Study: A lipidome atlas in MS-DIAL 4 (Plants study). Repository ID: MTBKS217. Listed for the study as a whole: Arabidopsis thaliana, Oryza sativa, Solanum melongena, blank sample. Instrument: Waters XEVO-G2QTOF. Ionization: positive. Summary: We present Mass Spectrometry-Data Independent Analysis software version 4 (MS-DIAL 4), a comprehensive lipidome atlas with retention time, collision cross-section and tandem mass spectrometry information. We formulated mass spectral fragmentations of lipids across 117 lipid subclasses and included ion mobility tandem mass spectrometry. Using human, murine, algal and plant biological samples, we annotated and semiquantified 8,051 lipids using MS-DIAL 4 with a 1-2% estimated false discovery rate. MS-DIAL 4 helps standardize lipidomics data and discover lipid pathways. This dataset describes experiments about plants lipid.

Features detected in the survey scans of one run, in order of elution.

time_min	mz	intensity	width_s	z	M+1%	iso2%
12.50	971.914	6.3e2	4	1	57	-
12.50	393.291	3.8e2	3	-	-	-
12.50	971.936	6.6e2	5	-	-	-
12.50	893.533	5.7e2	1	-	-	-
12.50	419.308	5.6e2	3	-	-	-
12.50	986.969	4.2e2	2	-	-	-
12.51	190.964	8.7e2	2	-	-	-
12.51	1013.969	3.0e2	3	-	-	-
12.51	195.123	3.0e2	3	-	-	-
12.51	114.094	6.6e2	3	-	-	-
12.51	156.115	5.1e2	5	-	-	-
12.51	371.318	3.9e2	4	-	-	-
12.51	139.130	3.8e2	2	-	-	-
12.52	171.155	5.8e2	2	-	-	-
12.52	338.336	4.9e2	5	-	-	-
12.52	450.345	6.5e2	3	-	-	-
12.52	103.113	5.7e2	5	-	-	-
12.52	171.134	3.1e2	6	-	-	-
12.53	139.125	4.4e2	3	-	-	-
12.53	451.356	3.0e2	2	-	-	-
12.53	149.025	1.3e3	18	-	-	-
12.53	185.113	5.1e2	1	-	-	-
12.54	139.043	4.6e2	2	-	-	-
12.54	139.122	3.5e2	3	-	-	-
12.55	504.330	4.3e2	2	-	-	-
12.55	872.574	4.1e2	3	-	-	-
12.55	381.295	2.8e2	4	-	-	-
12.55	125.109	5.9e2	2	-	-	-
12.55	205.086	3.5e2	2	-	-	-
12.55	156.139	2.8e2	2	-	-	-
12.56	128.108	6.4e2	3	-	-	-
12.56	871.549	6.1e2	2	-	-	-
12.56	129.065	4.4e2	3	-	-	-
12.56	199.169	6.0e2	6	-	-	-
12.56	428.384	3.8e2	6	-	-	-
12.56	198.162	3.3e2	9	-	-	-
12.56	118.089	3.2e2	2	-	-	-
12.56	413.264	6.7e2	4	-	-	-
12.56	714.503	5.0e2	2	-	-	-
12.56	193.141	3.2e2	2	-	-	-
